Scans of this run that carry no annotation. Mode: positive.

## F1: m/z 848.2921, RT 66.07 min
Very strong (over 70%) at m/z 184.0732.
Strong (30 to 70%) at m/z 149.0449; 221.0842; 225.0428; 239.0948.
Medium (10 to 30%) at m/z 185.0769; 226.0427; 281.0514; 295.1031; 299.0617.

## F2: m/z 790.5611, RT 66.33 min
Very strong (over 70%) at m/z 605.6967.
Strong (30 to 70%) at m/z 184.0768.
Weak (up to 10%) at m/z 185.0425; 606.3793; 649.7870; 771.9309; 772.8942.

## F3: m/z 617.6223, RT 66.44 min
Very strong (over 70%) at m/z 599.7064.
Medium (10 to 30%) at m/z 581.7376.
Weak (up to 10%) at m/z 267.2625; 309.3168; 323.2958; 337.3190; 351.4142; 407.4525; 435.5185; 559.5502.

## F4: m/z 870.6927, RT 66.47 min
Very strong (over 70%) at m/z 184.0514.
Strong (30 to 70%) at m/z 853.0121.
Medium (10 to 30%) at m/z 685.8014; 811.1193; 811.8259; 852.0245.
Weak (up to 10%) at m/z 729.8455; 785.6892; 812.8773; 834.8741.

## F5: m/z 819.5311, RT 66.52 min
Very strong (over 70%) at m/z 463.5621.
Medium (10 to 30%) at m/z 184.0821; 322.0764; 634.7238; 800.9839; 801.9742; 802.7841.
Weak (up to 10%) at m/z 185.0664; 759.9264; 760.8029.

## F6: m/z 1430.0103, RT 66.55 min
Very strong (over 70%) at m/z 1412.5387.
Strong (30 to 70%) at m/z 852.7178; 1318.5961; 1411.5139.
Medium (10 to 30%) at m/z 633.8145; 918.9895; 1123.3146; 1260.3654; 1349.4220; 1413.3408.

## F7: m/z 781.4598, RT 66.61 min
Very strong (over 70%) at m/z 407.4706.
Strong (30 to 70%) at m/z 389.4810.
Medium (10 to 30%) at m/z 340.0468; 721.6346; 762.9491; 763.9564; 764.5897.
Weak (up to 10%) at m/z 392.3444; 656.8341; 722.6992.

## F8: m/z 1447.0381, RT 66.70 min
Very strong (over 70%) at m/z 871.8749.
Strong (30 to 70%) at m/z 845.5739; 848.6542; 873.6705; 875.7123; 896.1885; 984.9421; 1387.1340; 1428.9648; 1429.6451.

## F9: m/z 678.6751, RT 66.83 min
Very strong (over 70%) at m/z 660.8321.
Medium (10 to 30%) at m/z 661.7177.
Weak (up to 10%) at m/z 323.3972; 620.7625; 642.7797; 643.8267.

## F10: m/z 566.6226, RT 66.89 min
Very strong (over 70%) at m/z 549.7064.
Medium (10 to 30%) at m/z 281.3273; 282.3182; 300.3751; 548.8862.
Weak (up to 10%) at m/z 267.3172; 298.3647; 310.3655; 327.3964; 547.7759.

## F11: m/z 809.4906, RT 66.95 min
Very strong (over 70%) at m/z 792.6537.
Strong (30 to 70%) at m/z 340.0837; 792.0200.
Medium (10 to 30%) at m/z 434.3698; 749.7860; 750.8362; 790.9325.
Weak (up to 10%) at m/z 184.1608; 452.6927; 753.8210.

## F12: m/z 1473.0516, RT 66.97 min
Very strong (over 70%) at m/z 872.6882; 881.6390; 897.6576.
Strong (30 to 70%) at m/z 854.6686; 871.8607; 898.6522; 899.5881; 1203.0197; 1454.5972; 1455.7411.

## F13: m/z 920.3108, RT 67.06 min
Very strong (over 70%) at m/z 184.0732; 221.0841; 225.0428.
Strong (30 to 70%) at m/z 149.0448; 239.0946; 299.0617.
Medium (10 to 30%) at m/z 167.0554; 281.0510; 295.1030; 355.0698.

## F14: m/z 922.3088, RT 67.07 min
Very strong (over 70%) at m/z 184.0735.
Strong (30 to 70%) at m/z 149.0450; 221.0844; 225.0431; 239.0950.
Medium (10 to 30%) at m/z 167.0557; 222.0848; 281.0515; 295.1033; 299.0620.

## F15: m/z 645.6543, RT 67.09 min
Very strong (over 70%) at m/z 627.7805.
Medium (10 to 30%) at m/z 393.4407; 421.5018; 435.4863; 463.5424; 561.6908.
Weak (up to 10%) at m/z 379.4149; 407.4622; 449.4892; 609.7649.

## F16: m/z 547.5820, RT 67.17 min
Very strong (over 70%) at m/z 529.6934.
Strong (30 to 70%) at m/z 530.6190.
Medium (10 to 30%) at m/z 151.1022; 393.4619; 474.5341.
Weak (up to 10%) at m/z 193.2364; 309.3478; 463.5626; 477.5773; 529.0383.

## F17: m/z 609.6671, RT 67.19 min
Very strong (over 70%) at m/z 609.6758.
Medium (10 to 30%) at m/z 296.3312; 352.3939; 590.6646.
Weak (up to 10%) at m/z 297.3345; 300.3252; 353.3969; 356.3880; 591.6111; 591.6863.

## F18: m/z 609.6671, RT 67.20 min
Very strong (over 70%) at m/z 355.1681.
Medium (10 to 30%) at m/z 590.8547; 591.7925.
Weak (up to 10%) at m/z 221.0878; 281.1267; 371.1853; 577.2942; 592.9443.

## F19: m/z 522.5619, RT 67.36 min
Very strong (over 70%) at m/z 504.6116; 505.6099.

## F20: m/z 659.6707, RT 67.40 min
Very strong (over 70%) at m/z 641.7906.
Medium (10 to 30%) at m/z 323.3386; 351.3539; 365.4110; 449.4782.
Weak (up to 10%) at m/z 309.3273; 337.3151; 379.4413; 393.4149; 601.6893.

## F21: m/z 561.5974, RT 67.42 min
Very strong (over 70%) at m/z 543.7540.
Medium (10 to 30%) at m/z 435.6633; 491.6707; 505.6843; 543.0381; 544.6430.
Weak (up to 10%) at m/z 151.1805; 165.1558; 489.5426; 529.6900.

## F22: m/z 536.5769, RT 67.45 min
Very strong (over 70%) at m/z 519.2133.
Strong (30 to 70%) at m/z 503.2308.
Medium (10 to 30%) at m/z 281.0944.
Weak (up to 10%) at m/z 519.9133.

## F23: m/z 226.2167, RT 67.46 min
Very strong (over 70%) at m/z 166.1453.
Strong (30 to 70%) at m/z 141.1320; 150.1742; 208.2488; 209.2337.
Medium (10 to 30%) at m/z 138.1841.
Weak (up to 10%) at m/z 113.1174; 122.0861; 137.1105; 153.1713.

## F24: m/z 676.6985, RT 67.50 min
Very strong (over 70%) at m/z 658.8093; 659.8137.
Medium (10 to 30%) at m/z 640.8021; 641.8107; 644.8194.
Weak (up to 10%) at m/z 603.8594; 604.7891; 618.7118; 643.8460; 648.9431.

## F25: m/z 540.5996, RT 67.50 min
Very strong (over 70%) at m/z 540.5988.
Strong (30 to 70%) at m/z 282.3159; 283.3191; 296.3314; 297.3347; 521.5852.
Medium (10 to 30%) at m/z 522.5886.
Weak (up to 10%) at m/z 284.3223; 298.3381; 301.3296.

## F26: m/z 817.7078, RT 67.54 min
Very strong (over 70%) at m/z 184.0435.
Strong (30 to 70%) at m/z 799.8949.
Medium (10 to 30%) at m/z 185.0246; 546.5844; 676.8169; 800.8480.
Weak (up to 10%) at m/z 186.0240; 545.6041; 757.8096; 761.8324.

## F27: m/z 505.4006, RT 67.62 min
Very strong (over 70%) at m/z 487.5689.
Medium (10 to 30%) at m/z 488.6946.
Weak (up to 10%) at m/z 281.1918; 283.1839; 417.3647; 429.4693; 445.5121; 447.4995; 473.5009; 486.7567.

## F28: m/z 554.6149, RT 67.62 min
Very strong (over 70%) at m/z 296.3322; 297.3354; 554.6154.
Strong (30 to 70%) at m/z 535.6024.
Medium (10 to 30%) at m/z 298.3388; 301.3303; 536.6064.
Weak (up to 10%) at m/z 283.3202; 300.3268; 552.6098.

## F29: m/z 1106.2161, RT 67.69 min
Very strong (over 70%) at m/z 553.6105.
Strong (30 to 70%) at m/z 552.6074; 554.6137.
Weak (up to 10%) at m/z 296.3314.

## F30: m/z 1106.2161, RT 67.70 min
Very strong (over 70%) at m/z 553.7761.
Strong (30 to 70%) at m/z 552.8737; 554.6865.

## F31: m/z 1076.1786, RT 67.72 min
Very strong (over 70%) at m/z 524.5762; 552.6076.
Medium (10 to 30%) at m/z 525.5801; 553.6108.
Weak (up to 10%) at m/z 296.3312.

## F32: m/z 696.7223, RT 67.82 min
Very strong (over 70%) at m/z 678.9190.
Strong (30 to 70%) at m/z 677.9414.
Medium (10 to 30%) at m/z 565.8686; 661.8232; 679.7303.
Weak (up to 10%) at m/z 394.6521; 564.8499; 631.8188; 636.6548; 643.7744.

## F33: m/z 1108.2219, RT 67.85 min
Very strong (over 70%) at m/z 554.6140.
Strong (30 to 70%) at m/z 553.6106; 555.6174.
Medium (10 to 30%) at m/z 552.6078; 556.6199.
Weak (up to 10%) at m/z 297.3341.

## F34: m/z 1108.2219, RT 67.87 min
Very strong (over 70%) at m/z 554.7882.
Strong (30 to 70%) at m/z 553.8223; 555.7635.
Medium (10 to 30%) at m/z 552.8627; 556.7545.

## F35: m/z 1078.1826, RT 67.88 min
Very strong (over 70%) at m/z 525.5798; 553.6108.
Strong (30 to 70%) at m/z 524.5761; 526.5831; 552.6075; 554.6140.
Weak (up to 10%) at m/z 296.3311; 297.3344.

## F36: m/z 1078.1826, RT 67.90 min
Very strong (over 70%) at m/z 525.7425; 553.7767.
Strong (30 to 70%) at m/z 524.7695; 526.7272; 552.8058; 554.7810.

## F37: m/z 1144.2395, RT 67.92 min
Very strong (over 70%) at m/z 592.7889; 1144.2419.
Strong (30 to 70%) at m/z 1126.3275.
Medium (10 to 30%) at m/z 552.8734; 759.7937; 891.8136; 1084.3044; 1112.2106.
Weak (up to 10%) at m/z 583.6486; 809.9686.

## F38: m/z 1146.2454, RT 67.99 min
Very strong (over 70%) at m/z 594.8803.
Strong (30 to 70%) at m/z 552.7715.
Medium (10 to 30%) at m/z 759.9091; 1128.3344; 1146.2620.
Weak (up to 10%) at m/z 592.8625; 593.8804; 608.8358; 1114.1974.

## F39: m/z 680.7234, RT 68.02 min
Very strong (over 70%) at m/z 662.9283.
Strong (30 to 70%) at m/z 663.8764.
Medium (10 to 30%) at m/z 595.8327; 645.8803; 662.0170.
Weak (up to 10%) at m/z 593.9487; 605.9698; 624.6807; 627.8826; 644.8344.

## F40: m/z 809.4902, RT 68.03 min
Very strong (over 70%) at m/z 184.0732.
Medium (10 to 30%) at m/z 146.9818; 185.0771; 626.5833.
Weak (up to 10%) at m/z 124.9999; 750.5833.

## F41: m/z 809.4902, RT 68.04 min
Very strong (over 70%) at m/z 435.5225; 750.7994.
Strong (30 to 70%) at m/z 791.9626.
Medium (10 to 30%) at m/z 184.1296; 340.0685; 626.7732; 749.8098; 790.9086; 792.6642.
Weak (up to 10%) at m/z 625.8683.

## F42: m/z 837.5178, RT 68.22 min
Very strong (over 70%) at m/z 463.5592.
Medium (10 to 30%) at m/z 778.8641; 820.7615.
Weak (up to 10%) at m/z 340.0356; 777.9174; 819.1967; 820.0498.

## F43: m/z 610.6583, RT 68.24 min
Very strong (over 70%) at m/z 355.0695.
Strong (30 to 70%) at m/z 285.0093.
Medium (10 to 30%) at m/z 149.0446; 221.0838; 239.0944; 281.0510; 299.0614; 300.3261; 301.3293; 400.9845.

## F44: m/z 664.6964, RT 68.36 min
Very strong (over 70%) at m/z 608.5286.
Strong (30 to 70%) at m/z 629.6909.
Medium (10 to 30%) at m/z 552.4511; 607.4419; 646.8426; 647.7755.
Weak (up to 10%) at m/z 551.4509; 609.1767.

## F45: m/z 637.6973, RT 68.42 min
Very strong (over 70%) at m/z 591.7849; 619.8069.
Strong (30 to 70%) at m/z 620.7778.
Medium (10 to 30%) at m/z 259.2267; 581.4349; 602.8023; 619.0978.
Weak (up to 10%) at m/z 577.6630; 579.6320; 590.8744.

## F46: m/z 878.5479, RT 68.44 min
Very strong (over 70%) at m/z 860.9786.
Strong (30 to 70%) at m/z 184.0552; 818.8950; 819.8041; 859.9916.
Medium (10 to 30%) at m/z 597.6996; 598.6824; 737.7201; 846.9653; 861.9104.

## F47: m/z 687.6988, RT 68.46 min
Very strong (over 70%) at m/z 669.8418.
Medium (10 to 30%) at m/z 379.4374; 435.5132; 477.5516; 554.7595; 555.7490; 556.7529; 651.8177.
Weak (up to 10%) at m/z 421.4608; 561.6832.

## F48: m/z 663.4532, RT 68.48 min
Very strong (over 70%) at m/z 607.5222.
Medium (10 to 30%) at m/z 551.4609.
Weak (up to 10%) at m/z 608.2053; 644.9208; 645.8643.

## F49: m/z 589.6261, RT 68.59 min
Very strong (over 70%) at m/z 571.6938.
Medium (10 to 30%) at m/z 435.5177; 477.6964; 505.7408.
Weak (up to 10%) at m/z 309.3794; 365.3662; 491.6841; 519.7270; 533.7654; 572.7226.

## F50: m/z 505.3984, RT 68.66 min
Very strong (over 70%) at m/z 417.3106; 445.5322; 486.8891; 488.5625.
Strong (30 to 70%) at m/z 109.1423; 253.1712; 282.1192; 447.5361; 469.7197; 496.8911.

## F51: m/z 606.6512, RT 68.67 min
Very strong (over 70%) at m/z 284.3413; 340.4142.
Strong (30 to 70%) at m/z 588.8002.
Medium (10 to 30%) at m/z 589.7279.
Weak (up to 10%) at m/z 265.3191; 298.3726; 312.3530; 546.7908; 588.0133.

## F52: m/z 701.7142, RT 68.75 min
Very strong (over 70%) at m/z 683.8723.
Weak (up to 10%) at m/z 309.3316; 393.3653; 407.4710; 505.6887; 533.5994; 643.8838; 665.8360; 682.8879; 684.8593.

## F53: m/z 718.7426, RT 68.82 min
Very strong (over 70%) at m/z 701.8864.
Strong (30 to 70%) at m/z 577.6826; 700.9238.
Medium (10 to 30%) at m/z 683.9769; 700.1711.
Weak (up to 10%) at m/z 184.1584; 660.7677; 662.9016; 683.0238; 686.9976.

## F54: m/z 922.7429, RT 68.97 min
Very strong (over 70%) at m/z 184.0732.
Medium (10 to 30%) at m/z 552.6075; 553.6103.
Weak (up to 10%) at m/z 95.0856; 109.1012; 121.1012; 135.1168; 576.5057; 577.5092.

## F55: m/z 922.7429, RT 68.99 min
Very strong (over 70%) at m/z 576.6727; 577.6578; 905.9683.
Strong (30 to 70%) at m/z 552.7657; 575.6709.
Medium (10 to 30%) at m/z 553.7490; 602.6477; 622.6840; 651.6707; 905.0782.

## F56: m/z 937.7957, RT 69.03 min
Very strong (over 70%) at m/z 920.0920.
Strong (30 to 70%) at m/z 919.2303.
Medium (10 to 30%) at m/z 629.7433; 852.9330; 877.8832; 880.0912; 921.0729.
Weak (up to 10%) at m/z 878.8696; 902.0565; 906.0500.

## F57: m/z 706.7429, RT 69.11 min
Very strong (over 70%) at m/z 184.0732.
Strong (30 to 70%) at m/z 706.7468.
Weak (up to 10%) at m/z 109.1013; 123.1171; 632.7126; 688.7334.

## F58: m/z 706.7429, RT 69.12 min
Very strong (over 70%) at m/z 671.8627.
Strong (30 to 70%) at m/z 689.9093.
Medium (10 to 30%) at m/z 653.9146; 688.9590.
Weak (up to 10%) at m/z 184.0942; 632.9142; 672.6768; 687.9297.

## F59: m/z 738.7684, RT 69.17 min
Very strong (over 70%) at m/z 720.8531.
Strong (30 to 70%) at m/z 607.7661.
Medium (10 to 30%) at m/z 378.4121; 606.9003; 650.9209; 673.9244; 680.7740; 685.8733; 703.7933; 721.7256.

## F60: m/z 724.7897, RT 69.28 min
Very strong (over 70%) at m/z 706.9652.
Medium (10 to 30%) at m/z 364.3517; 688.9452; 689.9214.
Weak (up to 10%) at m/z 361.3810; 706.0861; 707.9258.

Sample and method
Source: Homo sapiens
Mass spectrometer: LTQ Orbitrap Velos
Preparation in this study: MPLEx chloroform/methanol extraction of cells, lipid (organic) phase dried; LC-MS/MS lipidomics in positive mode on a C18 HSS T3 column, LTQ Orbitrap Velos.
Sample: treatment: icMERS-CoV infection; material: primary lung fibroblasts; method: lipidomics LC-MS/MS, HSST3 column, positive mode; time: 48 h
Study: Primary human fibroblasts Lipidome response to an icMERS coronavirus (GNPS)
